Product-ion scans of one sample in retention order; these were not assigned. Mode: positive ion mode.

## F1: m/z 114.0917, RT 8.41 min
[79.854,44]
[96.081,191]
[114.095,999]

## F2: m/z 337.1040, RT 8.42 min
[97.106,103]
[111.079,46]
[125.135,77]
[135.115,43]
[163.116,57]
[177.169,51]
[198.120,80]
[237.225,83]
[251.134,66]
[254.246,49]
[259.118,86]
[277.955,63]
[304.310,94]
[321.257,68]
[321.314,114]
[334.902,46]
[335.124,51]
[335.182,54]
[335.241,49]
[337.107,999]

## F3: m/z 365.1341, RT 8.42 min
[362.353,94]
[363.176,181]
[363.222,142]
[365.138,999]

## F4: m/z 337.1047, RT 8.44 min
[135.122,69]
[151.113,91]
[191.184,88]
[237.139,38]
[244.033,50]
[254.281,106]
[266.280,91]
[278.982,19]
[280.847,47]
[296.763,63]
[301.367,81]
[302.125,81]
[303.306,81]
[321.331,91]
[337.107,999]

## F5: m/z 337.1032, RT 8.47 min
[93.080,139]
[109.102,197]
[115.096,99]
[127.073,99]
[138.140,122]
[300.803,93]
[303.306,134]
[337.108,999]

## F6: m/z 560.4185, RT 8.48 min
[101.097,105]
[115.074,99]
[115.113,360]
[116.114,79]
[117.092,999]
[118.096,52]
[173.154,689]
[174.158,54]
[175.133,428]
[176.139,76]
[231.162,44]
[231.195,86]
[233.174,378]
[234.178,68]
[291.218,90]
[349.264,56]
[407.298,76]
[425.320,41]

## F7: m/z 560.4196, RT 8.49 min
[99.082,90]
[101.096,165]
[115.078,101]
[115.113,599]
[117.092,999]
[118.094,50]
[135.102,43]
[157.122,46]
[159.138,66]
[173.124,64]
[173.155,704]
[174.156,72]
[175.134,519]
[176.137,65]
[204.153,53]
[231.197,112]
[233.175,455]
[234.177,92]
[251.188,69]
[291.218,196]
[292.219,70]
[309.224,45]
[349.262,129]
[368.275,47]
[407.305,75]
[425.319,51]
[465.339,75]
[483.359,42]

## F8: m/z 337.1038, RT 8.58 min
[254.238,40]
[277.134,29]
[289.136,68]
[311.271,66]
[321.311,103]
[334.695,97]
[335.322,34]
[337.105,999]

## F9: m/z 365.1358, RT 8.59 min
[151.147,159]
[153.025,86]
[192.972,205]
[193.143,185]
[249.145,159]
[307.142,185]
[326.199,132]
[347.219,40]
[359.819,185]
[363.173,112]
[365.135,999]

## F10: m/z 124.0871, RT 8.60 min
[123.094,209]
[123.918,33]
[124.087,999]
[124.110,60]

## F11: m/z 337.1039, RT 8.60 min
[129.067,104]
[212.135,100]
[264.238,95]
[267.160,136]
[291.158,109]
[299.064,95]
[335.096,82]
[335.172,91]
[335.219,123]
[337.105,999]

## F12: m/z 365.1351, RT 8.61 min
[149.138,303]
[207.212,126]
[251.170,200]
[277.100,178]
[363.249,96]
[363.349,155]
[365.139,999]

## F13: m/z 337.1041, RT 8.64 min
[125.131,113]
[140.110,89]
[161.053,103]
[173.153,103]
[255.233,68]
[256.198,48]
[258.866,68]
[283.167,72]
[293.173,48]
[335.176,68]
[337.105,999]

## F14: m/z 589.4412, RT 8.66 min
[99.082,58]
[101.096,86]
[115.078,141]
[115.112,999]
[116.117,49]
[117.092,992]
[118.096,62]
[157.122,53]
[173.153,938]
[175.133,805]
[176.137,73]
[231.161,120]
[231.197,201]
[232.199,44]
[233.175,513]
[234.182,83]
[289.237,46]
[291.217,182]
[309.227,42]
[349.261,144]
[407.304,59]
[425.312,104]

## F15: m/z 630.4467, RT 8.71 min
[101.095,159]
[101.107,145]
[115.111,483]
[115.143,150]
[116.115,275]
[117.090,159]
[117.117,164]
[173.154,999]
[175.108,164]
[175.135,314]
[191.163,145]
[197.110,140]
[231.141,140]
[231.199,265]
[233.043,130]
[233.186,169]
[237.144,140]
[241.203,179]
[271.211,198]
[298.747,188]
[299.743,154]
[319.148,135]
[368.686,135]
[406.361,140]
[438.340,174]
[463.426,145]
[598.968,188]
[601.421,174]
[604.243,179]
[617.894,164]
[618.399,169]
[618.901,193]
[619.401,179]
[621.394,150]

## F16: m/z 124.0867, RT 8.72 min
[120.950,43]
[124.087,999]

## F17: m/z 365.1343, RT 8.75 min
[143.003,151]
[177.040,36]
[204.017,133]
[243.090,170]
[250.193,164]
[285.272,85]
[299.360,139]
[331.163,109]
[348.318,121]
[363.109,133]
[363.185,115]
[363.219,206]
[363.314,109]
[365.136,999]

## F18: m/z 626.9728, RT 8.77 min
[81.032,85]
[99.081,56]
[101.095,88]
[115.074,56]
[115.112,865]
[116.114,77]
[117.091,581]
[157.121,112]
[159.138,58]
[173.154,999]
[174.158,106]
[175.133,319]
[176.136,61]
[185.135,60]
[191.160,56]
[214.153,127]
[231.196,397]
[232.197,58]
[233.174,371]
[243.172,83]
[249.207,54]
[272.197,106]
[289.242,74]
[291.216,95]
[301.216,54]
[308.240,63]
[309.228,62]
[347.276,83]
[349.261,61]
[365.286,67]
[366.289,59]
[371.246,59]
[423.329,54]
[482.358,67]
[487.323,54]
[523.380,63]

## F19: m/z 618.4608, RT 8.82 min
[101.098,146]
[115.075,59]
[115.112,878]
[116.115,87]
[117.091,913]
[118.097,61]
[157.123,41]
[159.138,43]
[173.154,999]
[174.158,150]
[175.133,844]
[176.137,109]
[231.196,192]
[232.193,61]
[233.176,419]
[234.179,53]
[291.217,183]
[292.221,59]
[349.260,99]
[465.344,59]
[483.355,58]
[541.397,40]

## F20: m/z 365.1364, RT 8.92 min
[114.130,198]
[175.145,119]
[177.162,174]
[216.250,48]
[229.156,293]
[347.304,182]
[349.349,270]
[363.218,127]
[363.249,198]
[365.134,999]

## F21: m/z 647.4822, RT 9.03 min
[99.080,56]
[101.097,131]
[115.077,102]
[115.113,656]
[116.115,76]
[117.092,753]
[135.102,110]
[159.139,73]
[173.120,60]
[173.155,999]
[174.158,83]
[175.133,725]
[176.137,132]
[231.157,52]
[231.196,152]
[233.176,557]
[234.181,57]
[289.237,47]
[291.217,235]
[349.256,127]
[407.301,55]
[465.338,51]
[523.381,45]
[581.431,42]

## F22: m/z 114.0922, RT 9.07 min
[96.080,228]
[114.093,999]

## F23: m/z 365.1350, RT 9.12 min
[190.062,199]
[225.108,179]
[237.157,135]
[243.100,147]
[291.210,102]
[331.915,102]
[363.152,135]
[365.138,999]

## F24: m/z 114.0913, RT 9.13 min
[77.883,29]
[114.092,999]

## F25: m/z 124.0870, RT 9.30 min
[83.061,35]
[124.087,999]

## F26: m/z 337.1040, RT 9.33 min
[122.127,31]
[212.135,181]
[220.879,140]
[265.999,31]
[277.214,135]
[301.096,145]
[335.231,88]
[337.105,999]

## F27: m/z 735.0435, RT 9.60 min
[97.092,108]
[101.097,295]
[102.098,118]
[115.076,200]
[115.112,547]
[117.091,999]
[118.094,246]
[159.139,92]
[160.150,98]
[173.154,491]
[174.154,124]
[175.135,750]
[176.132,95]
[231.147,92]
[231.197,141]
[232.181,115]
[233.128,88]
[233.174,531]
[247.230,92]
[251.191,88]
[267.235,111]
[273.212,95]
[289.234,105]
[291.217,347]
[309.226,147]
[321.333,124]
[331.729,105]
[349.252,121]
[365.272,102]
[398.217,131]
[405.286,95]
[407.299,249]
[570.391,105]
[631.593,108]
[699.485,170]
[719.990,124]

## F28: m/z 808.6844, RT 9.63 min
[99.081,268]
[101.096,205]
[117.094,205]
[124.087,244]
[125.078,268]
[127.086,205]
[159.136,283]
[173.148,268]
[173.169,275]
[175.133,212]
[214.158,252]
[231.195,236]
[233.177,275]
[255.232,999]
[255.296,252]
[257.238,220]
[269.247,732]
[270.278,260]
[283.263,228]
[291.217,205]
[307.191,260]
[371.216,197]
[478.679,268]
[670.455,197]
[697.500,220]
[725.054,268]
[756.016,307]
[756.530,228]
[757.020,220]
[758.188,220]
[768.025,252]
[804.498,197]
[805.625,197]
[805.718,212]
[806.550,212]
[808.685,582]

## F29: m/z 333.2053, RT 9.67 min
[149.065,531]
[150.030,999]
[233.040,968]
[267.166,999]
[290.832,968]
[298.248,843]
[308.827,656]
[331.210,562]
[333.206,624]

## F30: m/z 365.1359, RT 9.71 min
[101.058,121]
[162.908,168]
[203.065,152]
[206.897,121]
[224.161,32]
[243.078,105]
[278.096,163]
[305.998,32]
[349.196,158]
[351.231,121]
[363.196,147]
[365.138,999]

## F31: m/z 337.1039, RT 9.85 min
[146.933,35]
[235.961,12]
[240.088,27]
[242.848,46]
[249.214,27]
[279.156,60]
[335.174,39]
[335.229,66]
[337.105,999]

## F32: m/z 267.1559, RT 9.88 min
[82.929,168]
[105.032,201]
[209.230,174]
[225.247,148]
[249.160,154]
[265.139,134]
[267.154,999]

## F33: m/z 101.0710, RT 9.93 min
[101.073,999]
[101.114,59]

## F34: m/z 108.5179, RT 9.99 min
[74.936,444]
[87.007,349]
[88.004,444]
[88.937,428]
[89.011,619]
[89.098,270]
[89.975,428]
[90.944,333]
[96.010,491]
[98.015,999]
[98.048,349]
[100.034,634]
[103.858,460]
[106.016,523]
[107.007,380]

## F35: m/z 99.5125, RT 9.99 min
[74.937,745]
[76.931,403]
[83.030,462]
[84.935,388]
[88.002,492]
[88.024,492]
[90.009,418]
[97.008,999]
[97.028,418]
[97.076,373]

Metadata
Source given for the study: Homo sapiens
MS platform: maXis
Method: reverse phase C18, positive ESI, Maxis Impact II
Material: shirt swab
Time: Week 11
Title: Lululemon clothes study
Accession: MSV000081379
